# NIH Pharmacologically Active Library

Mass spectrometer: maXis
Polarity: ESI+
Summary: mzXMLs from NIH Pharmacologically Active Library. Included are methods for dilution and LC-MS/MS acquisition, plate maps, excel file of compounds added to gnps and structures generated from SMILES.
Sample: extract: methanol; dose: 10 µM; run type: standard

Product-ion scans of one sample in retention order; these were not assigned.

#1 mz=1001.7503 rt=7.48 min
339.287   100
551.331   37
685.440   33
663.448   32
495.275   31
608.390   30
439.195   27
607.386   21
338.259   20
686.418   20

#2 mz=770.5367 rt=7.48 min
108.080   100
685.443   59
109.075   43
107.074   34
686.441   32
551.332   31
768.101   23
727.358   23
575.305   22
65.908   22

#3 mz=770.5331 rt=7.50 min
108.080   100
685.434   65
497.266   31
313.977   25
727.376   25
686.420   24
767.504   23
325.144   21
328.105   20
726.446   20

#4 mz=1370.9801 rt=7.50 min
663.453   100
664.458   78
551.325   58
607.383   46
552.329   37
495.263   31
708.509   21
608.395   21
709.511   18
496.255   15

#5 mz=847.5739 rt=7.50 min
685.430   100
686.434   58
186.119   35
184.117   34
686.475   34
185.113   29
664.341   28
551.315   23
187.129   22
72.031   20

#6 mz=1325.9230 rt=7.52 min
663.452   100
607.391   95
551.326   95
495.264   85
552.329   40
496.266   32
608.389   32
664.456   28
439.203   18
609.396   11

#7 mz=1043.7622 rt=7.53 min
685.434   100
686.439   57
687.435   17
385.232   14
383.277   13
647.421   10
692.409   8
381.295   7
386.230   7
382.297   7

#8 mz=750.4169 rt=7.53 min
709.380   100
710.389   63
711.376   62
685.429   49
686.429   23
712.373   20
693.339   16
695.354   16
505.196   15
387.206   15

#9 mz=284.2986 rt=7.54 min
184.109   100
196.110   73
197.125   73
253.097   72
240.139   65
198.149   59
202.884   59
117.942   56
162.977   56
198.127   55

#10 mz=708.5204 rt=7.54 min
495.265   100
705.515   77
440.204   74
607.395   73
496.266   69
608.392   56
551.327   54
552.329   48
663.464   46
439.201   39

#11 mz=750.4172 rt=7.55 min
709.376   100
685.438   66
710.384   65
711.377   52
693.349   44
712.387   27
695.357   19
631.411   15
653.334   14
439.212   13

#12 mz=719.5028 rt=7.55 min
495.264   100
439.204   75
551.328   71
607.386   66
383.140   46
608.393   45
440.207   42
552.337   25
327.073   23
663.451   22

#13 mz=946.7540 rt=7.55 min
685.428   100
607.397   63
663.451   62
686.447   60
285.194   53
439.216   44
495.256   40
286.215   35
551.327   29
172.820   27

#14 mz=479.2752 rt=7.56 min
479.269   100
251.041   28
307.108   25
252.046   19
364.172   16
172.119   15
177.063   15
308.109   15
180.868   14
354.118   14

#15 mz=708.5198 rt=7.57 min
495.257   100
551.322   61
439.199   52
607.391   51
496.268   49
647.421   44
383.139   32
552.328   30
663.451   23
328.080   21

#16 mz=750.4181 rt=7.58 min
709.380   100
711.379   80
685.431   69
710.381   59
686.438   31
693.350   30
712.390   24
695.334   22
654.325   18
632.422   18

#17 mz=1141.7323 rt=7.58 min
479.271   100
685.433   57
686.442   39
663.452   36
551.324   33
664.458   31
608.386   28
480.268   27
497.272   23
439.203   21

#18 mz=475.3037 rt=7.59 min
251.047   100
363.168   61
307.109   53
252.053   18
308.112   16
175.019   16
117.914   9
153.063   9
192.182   8
171.793   8

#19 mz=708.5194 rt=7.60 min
495.271   100
551.326   86
439.200   77
607.388   73
608.392   42
440.208   33
383.140   32
705.492   30
552.319   26
647.423   25

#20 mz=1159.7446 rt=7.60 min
685.435   100
686.438   43
497.274   35
687.432   13
498.286   10
495.257   8
79.950   8
441.211   6
493.186   6
484.368   6

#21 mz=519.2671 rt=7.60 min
519.259   100
517.374   33
251.052   27
387.119   19
228.000   17
278.134   17
270.310   16
486.372   16
516.358   16
251.125   15

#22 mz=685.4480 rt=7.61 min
496.262   100

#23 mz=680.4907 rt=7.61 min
495.264   100
551.327   93
439.202   78
383.139   63
607.393   51
552.331   42
496.266   32
608.392   31
440.204   22
384.144   13

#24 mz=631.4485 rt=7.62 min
191.075   100
586.438   98
175.101   96
96.106   88
117.092   86
590.373   86
489.247   84
567.256   82
515.181   80
628.881   78

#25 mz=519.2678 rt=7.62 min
516.371   100
251.128   92
107.084   80
158.967   74
270.300   71
389.240   71
241.164   69
75.083   68
207.133   63
352.289   63

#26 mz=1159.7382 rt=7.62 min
685.436   100
497.275   40
686.436   40
498.287   24
442.229   13
687.449   13
497.358   12
158.965   11
250.872   10
374.658   9

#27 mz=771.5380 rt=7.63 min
108.082   100
685.443   36
551.316   25
495.272   20
607.402   17
767.494   15
109.075   15
94.059   15
106.061   14
175.127   14

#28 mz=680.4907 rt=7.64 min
495.264   100
439.202   69
551.326   69
607.389   61
383.138   37
496.267   34
440.207   31
552.332   26
608.392   21
327.076   16

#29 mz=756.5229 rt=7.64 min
685.421   100
686.444   77
647.416   56
712.389   51
691.908   45
648.433   41
648.399   37
439.201   32
713.396   31
575.243   30

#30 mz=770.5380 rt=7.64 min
108.081   100
685.431   39
109.078   26
727.384   18
552.321   16
607.385   16
495.264   15
686.442   13
687.429   13
110.060   13

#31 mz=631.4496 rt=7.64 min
629.433   100
105.067   57
244.087   57
201.102   50
112.848   49
495.265   46
223.057   45
381.045   44
175.106   43
241.124   39

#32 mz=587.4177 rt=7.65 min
587.414   100
519.268   16
379.695   15
153.132   14
335.861   14
566.417   13
584.380   13
273.148   12
544.991   12
135.057   12

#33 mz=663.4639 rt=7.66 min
495.266   100
439.204   79
383.141   73
551.328   42
496.269   34
327.078   30
440.207   23
384.145   19
552.331   18
607.391   11

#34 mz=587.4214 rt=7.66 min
519.255   100
567.669   76
585.904   76
331.184   74
583.892   74
265.019   73
521.148   69
110.056   68
403.237   65
499.385   65

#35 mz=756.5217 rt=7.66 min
685.428   100
687.450   37
686.442   35
94.064   33
712.386   27
713.382   17
647.417   17
426.270   14
691.895   13
495.256   13

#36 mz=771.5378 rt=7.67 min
108.082   100
685.437   61
109.076   56
495.264   23
686.444   23
439.207   22
619.746   20
81.099   19
438.295   17
552.320   17

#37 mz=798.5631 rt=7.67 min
136.112   100
137.110   34
685.429   19
495.277   16
796.532   12
112.998   11
115.049   11
440.218   11
72.985   11
139.093   10

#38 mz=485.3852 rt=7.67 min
485.379   100
256.136   17
374.281   16
390.797   16
146.095   15
184.889   11
329.162   11
442.305   9
322.255   8
255.932   8

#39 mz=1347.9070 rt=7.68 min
685.438   100
686.440   43
687.441   11

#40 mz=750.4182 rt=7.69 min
709.381   100
710.382   66
711.378   53
712.381   33
685.434   32
695.351   16
686.437   16
693.353   15
653.317   14
694.344   10

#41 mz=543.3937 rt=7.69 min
543.388   100
353.325   13
468.414   12
216.164   11
381.023   11
433.936   10
541.444   9
459.783   9
508.343   9
528.357   9

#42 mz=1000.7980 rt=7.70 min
663.451   100
607.391   78
495.262   72
552.331   50
496.266   47
608.390   45
664.447   44
551.324   38
665.478   29
341.262   26

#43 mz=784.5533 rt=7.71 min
122.097   100
123.094   27
124.090   16
107.075   10
383.140   9
607.384   8
551.332   8
685.439   6
439.198   5
552.334   5

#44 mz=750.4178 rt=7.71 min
709.381   100
710.383   47
711.384   46
685.434   24
712.388   18
686.443   17
694.356   14
647.409   13
693.348   13
315.064   10

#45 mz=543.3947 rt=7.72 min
191.136   100
178.124   98
209.160   96
210.152   92
268.119   91
527.323   89
327.176   83
139.996   79
540.323   77
540.416   77

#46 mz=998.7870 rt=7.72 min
495.261   100
663.451   78
607.393   76
551.324   69
552.331   67
337.110   55
439.197   55
685.442   52
551.330   51
496.273   40

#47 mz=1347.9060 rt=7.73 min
685.435   100
686.437   44
687.441   12

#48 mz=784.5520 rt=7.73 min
122.096   100
123.094   19
124.087   16
495.262   9
551.333   9
439.209   8
107.074   7
106.074   6
496.265   6
685.427   6

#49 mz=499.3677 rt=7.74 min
497.267   100
496.307   67
159.035   62
413.497   60
309.209   59
390.191   56
495.407   56
227.180   55
497.336   55
184.889   53

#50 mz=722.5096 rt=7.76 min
685.433   100
686.436   20
495.262   11
551.326   6
607.385   5
439.202   3

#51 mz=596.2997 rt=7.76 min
257.989   100
402.769   98
550.328   96
129.992   94
123.112   92
147.116   85
340.355   85
356.214   85
382.426   85
593.869   83

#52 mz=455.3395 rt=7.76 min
455.335   100
114.094   32
453.423   32
414.294   30
225.105   30
253.958   30
453.338   30
322.197   26
119.080   25
189.156   23

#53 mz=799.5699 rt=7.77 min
136.111   100
137.107   31
685.440   29
686.440   26
137.077   18
134.109   17
552.322   16
225.049   15
794.889   15
301.149   14

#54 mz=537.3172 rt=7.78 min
373.808   100
109.105   98
323.274   96
240.164   91
141.065   89
329.084   86
178.983   84
294.791   84
308.087   84
375.225   82

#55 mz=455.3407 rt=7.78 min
224.068   100
168.101   98
198.130   91
447.927   85
247.041   80
208.028   76
404.017   76
207.044   74
392.048   74
192.023   67

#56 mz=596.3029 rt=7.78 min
228.129   100
493.925   92
421.255   86
453.297   83
331.176   78
214.120   76
334.182   76
477.433   76
261.023   75
392.767   75

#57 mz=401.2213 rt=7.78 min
352.665   100
145.993   63
248.075   61
280.083   57
191.144   56
346.671   50
283.152   49
222.020   48
265.042   48
269.192   48

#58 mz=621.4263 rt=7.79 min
175.101   100
575.883   96
311.284   89
102.075   85
438.483   81
407.236   80
328.177   78
115.079   74
619.392   72
590.891   69

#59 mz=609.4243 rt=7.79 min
266.996   100
147.109   69
606.390   65
607.877   65
607.911   65
607.073   61
303.032   59
606.455   58
373.246   57
549.470   57

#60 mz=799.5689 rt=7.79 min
136.113   100
137.109   29
685.437   29
133.985   22
495.261   17
134.095   16
107.074   16
364.170   15
138.100   15
66.070   14

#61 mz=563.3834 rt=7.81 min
561.389   100
380.200   33
561.555   31
508.441   31
396.032   29
561.861   28
496.276   28
224.047   27
295.088   26
310.315   26

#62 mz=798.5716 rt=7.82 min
136.110   100
134.098   90
137.109   69
133.075   65
107.072   55
495.252   41
467.785   40
121.093   40
482.330   40
686.422   38

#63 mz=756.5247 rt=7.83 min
712.380   100
686.434   65
685.433   53
687.447   42
94.064   32
711.355   26
424.255   24
713.393   24
273.188   22
756.529   22

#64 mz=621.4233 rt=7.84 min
262.866   100
542.741   85
205.190   76
118.098   70
240.957   68
618.427   65
618.461   65
166.135   61
617.425   59
160.971   58

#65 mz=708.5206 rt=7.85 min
495.263   100
551.326   57
439.198   45
608.390   39
383.136   39
607.388   38
496.268   38
327.082   20
440.203   20
647.430   20

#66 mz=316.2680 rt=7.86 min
316.264   100
300.232   80
286.211   26
198.093   19
197.086   18
292.182   16
232.169   16
203.934   15
230.150   15
231.165   14

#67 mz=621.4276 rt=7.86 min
619.406   100
502.360   82
619.359   82
216.108   78
311.293   78
399.223   75
123.077   69
340.342   66
313.194   65
413.258   63

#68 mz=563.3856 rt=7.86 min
561.391   100
106.118   57
525.423   56
299.208   52
276.974   50
284.816   47
242.080   46
122.061   43
253.090   42
340.179   40

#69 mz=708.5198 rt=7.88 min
495.262   100
551.321   90
439.208   83
607.387   76
383.138   41
663.440   38
496.272   37
608.381   31
705.499   25
553.340   22

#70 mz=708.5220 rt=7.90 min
439.203   100
496.272   91
607.379   78
552.339   70
495.264   66
551.323   59
440.200   51
383.143   49
471.157   41
608.401   35

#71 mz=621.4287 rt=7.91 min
619.383   100
340.358   75
618.475   66
617.390   58
133.103   56
187.147   55
492.727   53
275.991   52
282.941   52
311.302   52

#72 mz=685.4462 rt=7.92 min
440.207   100
583.344   93
683.431   69
608.400   64
497.278   61
554.312   60
441.211   59
609.404   55
683.842   55
243.212   55

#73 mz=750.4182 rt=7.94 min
709.378   100
711.376   54
710.383   50
693.348   29
712.379   22
694.352   13
695.341   9
487.179   8
387.205   6
333.068   5

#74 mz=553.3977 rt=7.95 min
551.323   100
313.179   75
550.623   51
299.349   33
551.601   32
184.938   28
339.211   26
145.095   26
473.483   26
265.019   25

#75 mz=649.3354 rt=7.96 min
647.456   100
647.518   44
441.298   43
604.442   40
284.823   38
630.389   37
338.731   35
419.199   35
641.370   35
603.395   34

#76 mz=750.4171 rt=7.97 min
709.379   100
711.378   55
710.382   46
693.349   31
712.378   25
695.347   14
694.345   11
696.341   6
487.178   5
654.319   4

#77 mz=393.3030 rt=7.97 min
149.024   100
281.168   28
121.030   20
167.039   20
150.095   18
172.069   17
119.084   17
96.102   17
73.038   16
281.174   16

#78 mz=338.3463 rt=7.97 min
256.259   100
100.072   31
199.125   31
121.106   30
268.161   30
146.988   28
257.255   28
97.098   27
322.322   26
135.115   26

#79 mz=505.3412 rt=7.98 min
505.335   100
503.315   33
229.034   31
280.173   31
281.988   27
143.088   27
167.024   27
261.177   27
490.260   27
219.026   26

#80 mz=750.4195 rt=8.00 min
709.378   100
710.381   48
711.379   46
712.382   18
693.343   15
695.339   12
694.353   11
713.383   6
387.202   5
696.347   5

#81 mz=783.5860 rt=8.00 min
393.295   100
413.264   50
414.268   25
394.298   18
395.303   11
301.138   10
171.004   5
780.520   5
415.274   5
122.096   5

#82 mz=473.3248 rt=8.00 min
249.069   100
305.129   95
361.191   90
306.135   52
362.193   44
250.068   26
241.201   22
155.025   22
388.016   21
179.084   20

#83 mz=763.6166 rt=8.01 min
393.295   100
394.295   31
217.990   14
435.914   13
218.925   13
336.211   12
439.211   12
685.294   12
175.138   12
158.959   11

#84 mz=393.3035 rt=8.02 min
149.024   100
121.032   15
184.891   15
145.090   14
391.147   14
292.154   14
186.130   13
135.004   13
146.810   13
235.095   13

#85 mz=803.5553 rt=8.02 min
413.266   100
301.140   68
184.886   55
226.947   53
728.619   48
664.319   45
389.248   40
801.054   40
801.504   40
355.021   38

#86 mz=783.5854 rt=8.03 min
122.095   100
552.328   70
781.181   67
123.095   65
495.263   60
674.975   56
232.108   50
422.272   47
781.001   44
284.816   41

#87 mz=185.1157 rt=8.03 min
155.059   100
98.959   96
170.094   51
116.981   50
86.926   44
130.066   41
170.065   41
169.074   38
115.053   37
100.954   35

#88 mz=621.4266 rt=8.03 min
619.358   100
524.323   66
619.411   65
619.453   62
340.381   54
438.186   54
180.988   53
108.897   52
177.097   51
314.336   51

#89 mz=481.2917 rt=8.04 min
444.945   100
427.236   98
171.102   96
193.180   95
174.120   93
433.997   93
359.905   88
230.933   86
215.123   82
479.361   79

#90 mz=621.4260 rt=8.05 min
619.396   100
619.443   80
311.294   75
128.950   67
261.943   62
283.242   61
618.395   57
580.362   54
610.470   54
340.263   52

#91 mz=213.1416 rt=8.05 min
183.090   100
168.068   73
185.108   52
156.069   51
182.094   45
144.064   43
166.880   42
184.092   42
130.071   41
158.072   41

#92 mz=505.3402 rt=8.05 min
505.333   100
503.317   38
347.175   34
502.385   33
503.238   33
236.048   31
157.010   29
483.328   28
171.086   26
174.130   26

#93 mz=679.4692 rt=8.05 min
495.263   100
677.452   98
607.377   59
109.116   55
439.198   52
551.330   52
223.121   50
371.157   50
505.290   49
218.149   48

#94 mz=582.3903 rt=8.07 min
122.097   100
124.087   40
123.093   35
347.173   11
107.070   9
125.088   7
292.123   5
103.870   5
350.773   4
411.148   4

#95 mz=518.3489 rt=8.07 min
481.282   100
347.177   21
291.114   19
235.052   18
348.176   8
292.117   4

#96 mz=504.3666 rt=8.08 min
347.178   100
465.304   67
235.048   62
291.114   44
337.128   38
482.328   36
180.007   34
236.055   34
202.167   30
310.175   29

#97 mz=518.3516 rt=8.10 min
481.280   100
347.175   26
291.114   23
235.053   19
348.174   10
292.118   10
403.239   9
236.061   6
499.295   5
375.198   5

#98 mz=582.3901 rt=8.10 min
122.096   100
124.087   60
123.093   57
541.484   17
108.071   16
219.177   16
107.076   15
481.248   15
157.103   15
247.113   15

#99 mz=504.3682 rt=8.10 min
347.171   100
265.059   97
502.389   87
405.354   77
143.108   74
321.115   74
235.047   73
120.079   71
175.072   69
329.274   68

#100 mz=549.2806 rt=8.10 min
511.296   100
433.263   70
512.289   56
547.337   47
271.106   39
482.271   34
277.027   30
525.204   30
138.044   29
375.248   29

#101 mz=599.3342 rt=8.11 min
596.383   100
336.737   77
177.158   76
200.863   72
396.919   72
422.853   72
466.226   70
370.306   69
337.029   66
111.860   65

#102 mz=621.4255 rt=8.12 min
619.390   100
618.414   73
579.433   66
618.309   63
548.863   54
214.959   51
268.040   51
619.710   51
529.074   50
619.338   50

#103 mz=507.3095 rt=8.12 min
505.334   100
507.309   39
470.340   34
371.168   31
170.091   30
343.708   30
322.129   29
98.964   29
390.195   27
209.753   26

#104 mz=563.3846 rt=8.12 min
561.392   100
226.949   66
216.081   55
523.403   50
210.931   47
548.224   47
547.037   46
375.225   41
144.963   40
149.148   39

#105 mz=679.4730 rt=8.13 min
677.460   100
607.390   72
247.958   48
551.319   44
383.131   43
677.185   43
187.150   40
289.121   40
439.202   40
444.772   40

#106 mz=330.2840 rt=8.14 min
314.244   100
315.252   92
300.231   47
170.098   34
297.997   30
217.130   30
231.167   29
175.087   29
217.884   28
240.273   27

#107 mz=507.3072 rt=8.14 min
505.331   100
129.982   39
184.891   36
483.395   29
504.449   24
284.332   22
169.186   22
175.949   21
461.177   21
211.110   19

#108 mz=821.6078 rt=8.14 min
551.337   100
290.130   82
158.974   81
517.265   78
613.877   78
129.994   76
580.716   75
185.116   73
362.064   73
117.089   70

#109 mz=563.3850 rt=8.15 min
563.380   100
561.405   40
561.346   38
310.301   31
395.860   28
327.311   25
225.111   24
158.964   23
110.858   22
365.891   22

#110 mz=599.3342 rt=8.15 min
581.882   100
235.048   96
336.141   93
381.278   93
256.955   91
544.256   91
283.267   87
361.137   87
443.111   87
158.963   85

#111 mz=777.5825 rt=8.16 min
101.064   100
551.426   97
768.067   88
709.156   83
242.932   80
242.845   78
638.962   78
317.179   76
492.668   76
149.095   75

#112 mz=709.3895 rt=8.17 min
707.171   100
707.455   45
693.351   38
219.120   34
495.252   28
509.307   27
640.427   27
155.069   27
188.178   26
439.204   26

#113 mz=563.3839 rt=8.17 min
563.377   100
561.391   44
184.886   36
285.814   27
137.093   26
143.000   26
561.860   26
163.152   25
158.960   24
313.211   24

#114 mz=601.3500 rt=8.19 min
98.982   100
599.310   81
137.135   51
514.278   51
117.088   50
598.398   49
572.497   48
375.186   47
474.783   46
194.124   43

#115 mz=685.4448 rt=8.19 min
683.118   100
683.436   77
664.124   59
582.157   52
426.405   51
682.416   50
293.125   47
311.302   47
401.249   47
431.761   46

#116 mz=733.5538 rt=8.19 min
253.131   100
661.511   98
626.358   82
221.125   80
474.150   80
186.035   77
580.050   77
255.222   75
117.097   74
163.147   74

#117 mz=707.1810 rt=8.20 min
705.477   100
283.038   63
590.044   42
149.046   41
99.043   40
281.053   39
374.100   39
531.490   39
551.043   38
639.099   38

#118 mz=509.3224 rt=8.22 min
509.315   100
507.318   41
123.116   28
248.175   19
156.099   18
171.126   18
341.804   18
362.178   18
357.926   16
254.295   16
